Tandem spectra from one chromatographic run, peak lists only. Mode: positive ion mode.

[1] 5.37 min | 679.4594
135.1169: 292
153.1282: 999
163.1489: 383
171.1397: 539
181.1593: 601
182.1694: 116
199.1702: 700
200.1760: 127
239.0938: 134
275.1145: 130

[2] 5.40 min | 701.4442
169.0521: 192
211.1349: 274
315.1069: 984
316.1146: 160
333.1177: 287
409.2943: 999
410.3001: 222
503.2478: 168
555.3511: 399
556.3569: 132

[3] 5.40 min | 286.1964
146.0629: 130
147.0718: 161
174.0571: 150
175.0615: 999
176.0742: 187
186.0590: 955
187.0620: 185
188.0670: 233
189.0780: 183
202.0901: 246

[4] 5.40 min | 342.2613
159.0671: 999
172.0768: 640
173.0794: 397
176.0690: 307
183.0723: 359
184.0766: 327
186.0916: 384
212.1068: 339
226.1170: 397
324.2369: 352

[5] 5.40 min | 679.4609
111.0797: 114
135.1183: 190
153.1293: 807
163.1489: 653
171.1397: 999
181.1609: 859
199.1707: 685
201.0780: 133
239.0946: 165
275.1135: 125

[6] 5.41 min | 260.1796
147.0753: 188
175.0621: 999
176.0636: 159
186.0671: 159
188.0750: 358
196.0672: 141
258.1548: 123

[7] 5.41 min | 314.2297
95.0848: 321
146.0561: 513
175.0661: 999
176.0690: 426
188.0703: 426
189.0849: 330
196.0762: 339
199.0644: 313
260.0528: 365
312.2337: 417

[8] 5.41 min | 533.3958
119.0878: 163
135.1182: 270
137.1346: 373
153.1303: 999
155.1453: 172
161.1356: 240
163.1470: 169
171.1416: 365
181.1631: 228
199.1704: 314

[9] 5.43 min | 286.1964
146.0623: 124
159.0724: 104
174.0534: 231
175.0644: 999
186.0580: 877
188.0696: 286
189.0761: 97
200.0738: 97
201.0788: 109
202.0844: 109

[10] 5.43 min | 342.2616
159.0682: 999
162.0570: 129
172.0797: 527
173.0793: 336
175.0622: 509
188.0702: 336
198.0894: 407
200.1068: 126
203.0903: 133
324.2428: 176

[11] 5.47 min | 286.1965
146.0618: 102
147.0650: 121
159.0647: 85
174.0519: 181
175.0652: 999
176.0633: 179
186.0576: 806
187.0589: 161
188.0704: 393
201.0804: 115

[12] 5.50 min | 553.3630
211.1312: 588
212.1373: 276
281.0583: 125
357.1864: 808
358.1915: 143
407.2749: 999
408.2816: 342
409.2891: 279
437.2285: 187
513.3430: 132

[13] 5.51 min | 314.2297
118.0673: 210
175.0636: 337
185.1042: 177
186.0559: 414
188.0722: 999
192.0624: 199
260.0587: 155
272.9854: 166
296.3336: 331
312.2036: 166

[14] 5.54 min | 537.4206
149.1332: 848
153.1293: 999
164.1499: 938
167.1358: 908
199.1711: 878
291.1604: 817
311.1224: 908
380.3673: 938
425.2510: 908
497.2728: 848

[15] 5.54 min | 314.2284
117.0586: 229
144.0709: 222
146.0629: 725
147.0700: 237
148.0455: 215
159.0665: 237
168.0930: 215
174.0534: 274
175.0672: 999
188.0717: 570

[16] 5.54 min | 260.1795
146.0669: 234
147.0742: 357
148.0533: 151
158.0584: 145
159.0697: 134
162.0553: 123
175.0635: 999
176.0667: 168
189.0756: 156
258.1513: 290

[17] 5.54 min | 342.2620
133.0517: 321
155.0995: 339
175.0677: 669
176.0690: 366
186.0601: 550
188.0734: 999
197.0770: 321
198.0984: 348
200.0721: 321
340.2288: 467

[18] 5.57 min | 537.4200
107.0883: 508
125.0946: 475
138.1354: 393
153.1276: 999
164.1579: 524
199.1695: 393
340.3218: 442
369.2068: 508
389.1059: 623
395.2656: 442

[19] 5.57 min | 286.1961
174.0588: 114
175.0642: 999
176.0593: 151
184.0798: 109
186.0570: 731
187.0589: 305
188.0685: 523
201.0829: 134
202.0886: 221
244.1259: 109

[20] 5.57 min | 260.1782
130.0690: 196
146.0758: 122
175.0617: 999
176.0688: 244
186.0596: 240
187.0607: 96
202.0923: 140

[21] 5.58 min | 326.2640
153.0109: 231
159.0684: 918
160.0276: 231
172.0757: 530
173.0793: 200
184.0780: 999
185.0804: 450
186.0852: 212
207.0515: 218
214.1271: 306

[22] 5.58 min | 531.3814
81.0702: 101
95.0860: 297
107.0870: 72
135.1198: 220
137.1314: 313
153.1297: 999
161.1346: 346
162.1392: 66
171.1393: 459
179.1455: 333

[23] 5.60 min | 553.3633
169.0485: 181
211.1343: 615
286.1675: 128
357.1916: 793
358.1952: 199
407.2767: 999
408.2848: 416
409.2968: 259
423.2020: 195
459.0173: 131

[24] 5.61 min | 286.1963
146.0597: 282
147.0715: 160
175.0639: 999
176.0759: 162
184.0786: 99
185.0781: 97
186.0558: 768
188.0740: 180
212.1076: 130
284.3320: 115

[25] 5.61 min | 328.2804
98.9706: 171
116.0468: 177
159.0664: 999
172.0731: 657
175.0635: 260
184.0724: 574
185.0783: 237
188.0992: 177
198.0979: 226
326.2506: 933

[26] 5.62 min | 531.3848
111.0820: 151
135.1156: 284
153.1298: 999
155.1410: 166
161.1295: 370
163.1501: 621
171.1356: 199
179.1418: 204
181.1606: 677
531.3813: 437

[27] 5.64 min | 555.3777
169.0498: 288
211.1320: 999
357.1905: 936
358.1917: 322
383.2159: 283
385.2220: 447
407.2765: 211
408.2755: 259
409.2972: 975
410.2982: 211

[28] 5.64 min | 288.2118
146.0615: 213
174.0559: 271
175.0622: 808
176.0704: 260
177.0728: 103
186.0575: 999
188.0711: 265
189.0748: 94
202.0910: 228
286.1813: 954

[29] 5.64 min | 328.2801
159.0709: 318
172.0762: 231
174.0905: 92
184.0776: 474
185.0840: 228
187.0812: 95
188.0646: 100
275.0114: 95
326.2480: 999
326.3811: 141

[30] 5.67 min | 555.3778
211.1333: 482
212.1402: 117
239.1593: 178
240.1591: 123
357.1930: 471
358.1840: 95
385.2169: 152
409.2923: 999
410.3022: 191
553.3311: 130

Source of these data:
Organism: Pseudomonas aeruginosa
Acquired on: microTOF LC
Sample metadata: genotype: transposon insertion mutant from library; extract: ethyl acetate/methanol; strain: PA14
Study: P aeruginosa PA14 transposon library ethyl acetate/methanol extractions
